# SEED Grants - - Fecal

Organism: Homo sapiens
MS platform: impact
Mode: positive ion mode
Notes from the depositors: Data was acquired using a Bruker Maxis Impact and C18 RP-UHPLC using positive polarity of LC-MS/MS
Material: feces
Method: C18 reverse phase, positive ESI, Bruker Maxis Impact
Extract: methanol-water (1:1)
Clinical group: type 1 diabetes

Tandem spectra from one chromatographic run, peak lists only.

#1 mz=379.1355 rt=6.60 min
105.0384 80
106.0428 6
149.0694 3
163.0494 4
163.0841 100
164.0885 12
335.2087 5
337.2244 8
351.2009 5
353.2206 3
355.2332 7
377.2835 4
379.1347 3

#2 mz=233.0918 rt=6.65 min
77.0428 7
95.0541 8
105.0398 60
106.0442 4
160.9999 20
179.0115 40
180.0148 4
197.0235 73
198.0274 6
215.0348 100
216.0393 9

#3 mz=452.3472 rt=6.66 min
89.0644 26
101.1019 10
105.0395 19
111.0500 12
145.1306 26
149.0674 10
155.0789 100
156.0835 16
157.0953 24
163.0845 17
163.1418 42
173.0906 16
217.1201 18
255.1742 11
317.2137 15
331.1694 79
449.3148 22
450.3170 13

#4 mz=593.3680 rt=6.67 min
180.1127 35
181.1161 4
301.1729 100
302.1762 21

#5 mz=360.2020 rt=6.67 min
105.0394 87
106.0429 7
163.0851 100
164.0888 10
197.0240 5
215.0359 7

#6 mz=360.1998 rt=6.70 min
105.0388 91
106.0424 7
163.0844 100
164.0874 10
179.0117 3
197.0229 5
215.0344 7

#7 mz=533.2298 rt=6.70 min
105.0388 92
106.0422 8
163.0843 100
164.0874 13
179.0114 5
197.0234 10
215.0345 12
301.1261 29
362.1475 85
363.1509 12
381.1215 14
399.1332 47
400.1369 11
503.1648 92
504.1685 30
505.1710 6
521.1760 31
522.1796 9

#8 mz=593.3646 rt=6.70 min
180.1116 35
181.1151 4
301.1712 100
302.1743 21
591.4380 4

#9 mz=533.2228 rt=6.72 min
105.0374 89
106.0410 8
163.0822 100
164.0855 13
179.0091 6
197.0205 9
215.0318 11
301.1223 31
362.1429 79
363.1462 11
381.1165 16
399.1279 50
400.1316 12
503.1582 91
504.1613 30
505.1623 6
521.1691 30
522.1722 9

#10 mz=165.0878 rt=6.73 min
77.0416 23
95.0526 31
105.0393 100
106.0429 8

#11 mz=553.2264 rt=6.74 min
105.0373 2
125.1008 1
149.0653 1
163.0825 5
233.0877 1
333.1079 17
334.1111 4
362.1397 1
399.1281 1
431.1859 15
432.1923 4
473.3648 5
474.3717 1
503.1539 1
549.8677 2
550.3698 3
551.3435 2
553.2272 100

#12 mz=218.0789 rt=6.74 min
56.9656 4
77.0405 16
95.0521 16
105.0380 88
117.0082 4
150.9912 10
160.9984 18
179.0084 53
197.0203 78
198.0255 6
215.0321 100

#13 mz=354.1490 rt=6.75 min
77.0406 4
95.0520 5
105.0359 100
106.0392 9
163.0799 31
164.0827 4
181.0389 3
199.0513 7
352.2236 4

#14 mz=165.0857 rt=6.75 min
77.0404 21
95.0513 31
105.0376 100
106.0406 8

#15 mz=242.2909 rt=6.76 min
77.0398 6
95.0512 8
105.0367 87
106.0417 10
117.0016 6
150.9881 7
160.9949 29
163.0811 8
179.0071 38
180.0103 6
197.0173 83
198.0206 4
201.0144 4
215.0287 100
216.0324 13
217.0315 4
233.0418 6
242.2927 11

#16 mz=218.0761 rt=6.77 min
56.9673 3
77.0399 12
95.0515 18
105.0373 77
106.0393 4
115.0096 3
117.0034 11
150.9894 6
160.9955 18
165.9976 4
169.0016 4
179.0072 31
180.0120 4
197.0178 53
198.0238 4
215.0285 100
216.0315 7

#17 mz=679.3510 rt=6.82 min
89.0593 5
133.0859 8
144.0769 3
166.0912 3
177.1127 5
247.2064 5
291.2341 4
319.1942 3
337.1055 29
337.2058 18
338.1088 6
338.2084 3
355.2158 7
365.1367 100
366.1400 23
367.1424 3
677.4442 9
679.3519 12

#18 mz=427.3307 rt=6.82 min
105.0337 13
149.1283 3
163.0772 6
179.0016 5
197.0121 6
215.0233 8
253.1974 3
271.2050 9
319.1962 9
320.2008 3
337.2061 36
338.2092 19
341.2013 4
355.2162 7
356.2190 6
365.1375 3
399.1127 3
427.3308 100

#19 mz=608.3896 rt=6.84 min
89.0619 24
121.0681 11
133.0896 35
144.0817 17
166.0955 14
177.1174 21
188.1091 7
221.1454 7
247.2133 22
291.2409 14
327.1951 8
363.1883 7
407.2169 18
451.2438 18
452.2491 6
495.2715 13
605.4412 100
606.4451 36

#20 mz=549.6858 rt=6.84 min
89.0620 71
121.0680 44
133.0896 100
144.0812 34
147.0848 22
165.0960 17
166.0957 24
177.1179 53
221.1458 17
247.2124 59
291.2409 28
363.1890 17
407.2155 51
451.2423 57
495.2707 37
539.2964 15
546.3815 17
547.3870 41

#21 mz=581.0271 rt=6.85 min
89.0622 23
121.0677 14
133.0899 31
144.0817 14
147.0850 7
166.0958 9
177.1173 21
188.1100 7
247.2142 20
291.2405 9
363.1884 8
407.2160 16
451.2422 18
495.2727 11
578.6851 72
579.0204 67
579.3539 36
581.0262 100

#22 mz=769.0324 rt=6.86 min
89.0649 55
121.0726 18
133.0943 100
144.0869 32
147.0892 12
165.1019 18
166.1017 31
177.1238 62
188.1161 18
210.1319 12
221.1533 19
247.2221 66
291.2511 54
292.2548 13
407.2303 24
451.2603 28
495.2879 17
766.5515 12

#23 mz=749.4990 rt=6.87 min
89.0652 5
133.0944 9
144.0867 5
166.1013 4
177.1244 5
188.1159 2
247.2219 7
291.2515 5
341.3065 2
359.3183 15
360.3220 2
407.2304 4
451.2603 4
495.2877 3
746.4876 6
746.9965 6
747.5051 4
749.4979 100

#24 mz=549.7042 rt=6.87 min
89.0652 68
121.0722 61
124.0896 15
133.0948 100
144.0862 31
147.0903 24
165.1023 21
166.1005 20
177.1237 46
221.1524 15
247.2227 59
291.2505 25
363.2028 20
407.2297 47
451.2579 50
495.2886 37
546.4037 37
547.4028 64

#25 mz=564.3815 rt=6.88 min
89.0653 6
121.0721 4
133.0943 10
144.0866 3
177.1239 5
247.2226 6
291.2510 3
407.2307 4
451.2599 4
543.5119 3
561.4332 100
561.5245 24
562.4366 38
562.5266 11

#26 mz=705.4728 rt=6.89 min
89.0656 4
121.0729 2
133.0954 8
144.0872 4
147.0907 2
166.1024 4
177.1249 4
188.1172 2
247.2234 5
291.2530 4
365.1614 2
407.2328 3
451.2626 4
495.2906 3
702.4628 7
702.9661 5
703.4738 3
705.4725 100

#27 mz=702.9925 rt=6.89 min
89.0655 47
121.0729 23
133.0952 100
144.0869 31
147.0905 16
165.1028 18
166.1024 30
177.1245 55
188.1170 16
221.1540 17
247.2233 68
248.2260 11
291.2529 53
292.2562 11
363.2034 11
407.2329 26
451.2615 28
495.2916 21

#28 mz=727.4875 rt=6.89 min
89.0655 5
121.0730 2
133.0952 8
144.0874 5
166.1023 4
177.1252 5
188.1167 2
210.1319 2
221.1546 2
247.2235 6
291.2524 5
407.2329 3
451.2621 4
495.2917 3
724.4781 6
724.9850 5
725.4937 3
727.4872 100

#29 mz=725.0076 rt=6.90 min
89.0657 50
121.0732 22
133.0952 100
144.0876 31
147.0909 17
165.1029 17
166.1023 26
177.1250 59
188.1171 17
221.1544 17
247.2232 63
248.2264 13
291.2525 55
407.2315 22
451.2619 30
495.2910 19
721.5200 17
722.5262 12

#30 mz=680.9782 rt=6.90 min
89.0654 48
121.0729 29
133.0951 100
144.0874 33
147.0907 17
165.1026 19
166.1023 27
177.1251 62
221.1545 21
247.2235 73
248.2271 15
291.2525 57
365.1620 25
407.2327 28
451.2616 32
495.2906 20
677.4912 24
678.4942 18

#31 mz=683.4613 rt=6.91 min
89.0660 4
121.0734 2
133.0957 8
144.0880 4
147.0913 2
166.1028 3
177.1256 5
188.1176 2
221.1546 1
247.2242 6
291.2542 4
407.2346 3
451.2647 4
495.2926 2
680.4504 8
680.9539 6
681.4558 3
683.4606 100

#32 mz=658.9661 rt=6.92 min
89.0659 52
121.0733 32
133.0959 100
144.0879 32
147.0913 16
165.1034 18
166.1034 24
177.1251 53
188.1179 16
221.1555 17
245.2455 17
247.2241 74
263.2567 20
291.2539 52
407.2343 27
451.2638 32
451.3060 26
495.2926 22

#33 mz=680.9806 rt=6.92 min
89.0658 48
121.0738 29
133.0956 100
144.0881 34
147.0916 17
165.1031 17
166.1029 26
177.1255 50
188.1179 14
221.1558 16
247.2244 68
291.2538 51
365.1639 19
407.2346 27
451.2636 30
495.2924 22
677.4942 26
678.4992 16

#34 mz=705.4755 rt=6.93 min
89.0662 4
121.0733 2
133.0959 7
144.0879 4
165.1031 1
166.1032 3
177.1256 4
188.1176 2
221.1549 1
247.2243 5
291.2543 4
407.2346 3
451.2629 4
495.2929 3
702.4647 6
702.9703 5
703.4742 3
705.4753 100

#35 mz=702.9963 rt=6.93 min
89.0661 53
121.0734 25
133.0957 100
144.0878 39
147.0911 19
149.1068 12
165.1033 21
166.1029 29
177.1254 62
188.1174 15
221.1550 22
247.2244 74
248.2285 14
291.2539 57
292.2572 14
407.2339 27
451.2636 30
495.2942 22

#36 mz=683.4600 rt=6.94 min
89.0658 4
121.0738 2
133.0957 7
144.0877 3
147.0911 1
166.1030 3
177.1252 4
188.1177 2
221.1550 1
247.2240 5
291.2533 4
407.2339 3
451.2633 4
495.2935 3
680.4521 7
680.9537 5
681.4595 3
683.4604 100

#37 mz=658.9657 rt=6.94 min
89.0660 60
121.0738 31
133.0959 100
144.0879 35
147.0913 23
165.1032 23
166.1033 30
177.1253 62
188.1176 16
221.1548 22
247.2243 86
248.2273 17
291.2537 60
363.2039 15
407.2346 29
451.2640 36
451.3058 17
495.2926 26

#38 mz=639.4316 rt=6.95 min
89.0656 4
121.0731 2
133.0957 7
144.0878 4
147.0916 1
165.1030 1
166.1033 3
177.1254 4
188.1173 2
247.2242 6
291.2538 3
407.2336 4
451.2635 4
495.2928 3
636.4211 10
636.9230 7
637.4255 4
639.4302 100

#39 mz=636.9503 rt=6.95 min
89.0660 52
121.0733 33
133.0957 100
144.0880 34
147.0911 20
165.1031 20
166.1027 27
177.1254 52
188.1177 14
221.1544 15
247.2241 75
248.2274 15
291.2535 47
407.2334 29
451.2632 35
495.2929 23
633.4641 42
634.4666 26

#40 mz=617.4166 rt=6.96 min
89.0660 4
121.0731 3
133.0957 7
144.0878 3
166.1026 2
177.1252 3
188.1178 1
247.2246 5
291.2527 3
319.2475 5
363.2026 1
407.2336 3
451.2635 3
495.2920 2
614.4061 11
614.9076 8
615.4092 4
617.4156 100

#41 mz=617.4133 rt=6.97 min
89.0654 4
121.0730 2
133.0950 6
144.0873 3
147.0904 1
166.1020 2
177.1249 3
247.2226 5
291.2519 3
319.2464 7
363.2035 1
407.2325 3
451.2617 4
495.2895 3
614.4039 10
614.9066 7
615.4074 3
617.4131 100

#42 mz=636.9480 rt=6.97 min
89.0657 57
121.0725 33
133.0950 100
144.0874 43
147.0908 21
165.1028 20
166.1024 31
177.1248 59
221.1549 17
247.2233 72
291.2527 50
337.1285 22
353.2256 29
407.2315 33
451.2614 37
495.2908 32
633.4621 56
634.4642 36

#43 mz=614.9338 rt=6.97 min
89.0656 64
121.0726 40
133.0950 100
144.0871 37
147.0903 17
165.1026 20
166.1022 37
177.1247 60
188.1169 17
221.1561 15
247.2235 71
248.2265 16
291.2522 48
319.2464 80
363.2025 19
407.2322 33
451.2613 39
495.2905 30

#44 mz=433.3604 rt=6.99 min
113.0671 4
121.1088 3
145.1110 5
147.1262 13
159.1274 7
161.1432 17
173.1441 8
255.2279 100
256.2317 23
271.2241 4
273.2400 87
274.2432 19
357.3024 8
415.3486 19
416.3516 6
430.3508 30
431.3532 9
433.3600 8

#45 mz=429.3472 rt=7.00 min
113.0656 1
135.1256 1
145.1101 1
147.1268 3
159.1275 1
161.1434 2
173.1441 1
253.2121 1
255.2278 20
256.2320 1
271.2240 1
273.2395 16
274.2426 1
357.2998 1
415.3496 3
427.3285 1
429.3475 100

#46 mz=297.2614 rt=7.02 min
67.0587 11
79.0588 10
81.0746 40
93.0757 16
95.0912 56
107.0922 17
109.1077 28
121.1088 14
135.1250 23
147.1256 22
153.1364 13
155.1527 12
169.1330 51
169.1690 29
183.1496 100
184.1517 9
251.2531 21
279.2489 9

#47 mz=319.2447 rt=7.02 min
81.0737 8
95.0925 10
105.0411 7
109.1086 6
121.1080 9
135.1265 6
147.1287 5
149.0696 10
150.0712 6
151.0757 6
183.1514 6
189.0546 7
231.1054 11
279.2444 6
319.2443 100

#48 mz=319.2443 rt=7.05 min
93.0794 4
135.1220 4
149.0691 5
151.0714 5
207.0664 5
303.2062 6
317.2289 8
319.2447 100

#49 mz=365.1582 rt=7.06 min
89.0664 3
105.0403 11
135.1244 5
149.0697 4
181.0491 4
197.0264 3
207.0692 3
215.0366 4
233.0818 4
243.1121 7
275.1719 5
293.1860 3
327.2019 6
355.2536 3
362.7519 3
363.2275 4
363.2752 6
365.1584 100

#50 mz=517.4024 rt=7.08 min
89.0651 2
133.0941 2
144.0863 1
177.0036 1
177.1245 1
221.1536 1
251.0457 1
449.2868 1
515.3530 3
515.3969 3
517.4046 100

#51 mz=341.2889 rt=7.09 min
105.0396 38
106.0437 3
135.1253 2
163.0379 2
163.0867 42
164.0892 3
174.0841 3
207.0627 3
215.0397 2
251.0966 3
277.1136 3
285.1916 2
303.2054 5
318.2283 2
321.2301 10
335.2128 5
339.2427 55
341.2892 100

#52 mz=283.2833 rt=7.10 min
69.0748 40
79.0600 34
81.0753 54
83.0911 66
93.0764 70
95.0925 75
97.0712 38
97.1077 57
107.0928 80
109.1081 42
111.0875 30
121.1095 83
125.1050 37
135.1260 100
139.1216 36
149.1427 69
153.1382 29
163.1599 51

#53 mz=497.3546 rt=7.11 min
89.0655 5
98.9912 6
133.0948 7
144.0878 2
155.0213 17
165.1036 4
166.1035 2
173.0328 1
177.1241 3
241.2336 4
333.2137 1
339.2426 1
357.2590 1
494.3460 15
494.8473 10
495.3453 9
495.6561 3
497.3550 100

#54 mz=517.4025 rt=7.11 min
85.1074 1
89.0650 3
121.0740 1
133.0950 4
144.0881 1
166.1043 1
177.0060 1
177.1258 3
195.0184 1
221.1531 1
251.0491 1
333.2095 1
419.2524 1
514.3441 1
515.3615 3
515.3984 5
517.4073 100

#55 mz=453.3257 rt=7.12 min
85.1071 3
89.0653 7
133.0963 8
144.0867 2
177.1220 2
207.0671 2
241.2328 9
242.2367 2
251.0963 5
275.1298 2
277.1148 4
375.2276 2
428.3054 2
428.8019 2
450.3156 40
450.8182 23
451.3188 9
453.3253 100

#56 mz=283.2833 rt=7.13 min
69.0747 38
79.0596 21
81.0753 65
83.0913 80
93.0758 69
95.0912 85
97.0713 54
97.1076 58
107.0924 82
109.1082 49
111.0873 36
121.1097 94
125.1042 34
135.1258 100
139.1216 38
149.1426 71
153.1384 34
163.1600 41

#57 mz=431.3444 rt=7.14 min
113.0674 4
161.1441 12
201.1775 4
253.2132 21
254.2159 5
271.2249 75
272.2279 17
273.2369 3
355.2894 5
413.3316 10
414.3377 4
428.3015 11
428.8038 10
429.3482 100
431.3452 5

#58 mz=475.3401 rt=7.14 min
89.0656 3
133.0953 6
165.1024 13
177.1246 3
472.3319 17
472.8321 12
473.3780 100
475.3400 81

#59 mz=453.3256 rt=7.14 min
71.0895 2
85.1044 2
89.0653 6
133.0947 4
177.1252 4
207.0683 3
233.0852 2
241.2336 4
251.0965 4
275.1271 2
277.1140 3
333.2122 2
428.3041 4
428.8043 3
450.3158 38
450.8189 27
451.3206 12
453.3256 100

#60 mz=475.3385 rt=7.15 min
89.0656 7
133.0942 6
165.1018 11
177.1227 3
472.3297 24
472.8302 17
473.3758 92
475.3381 100
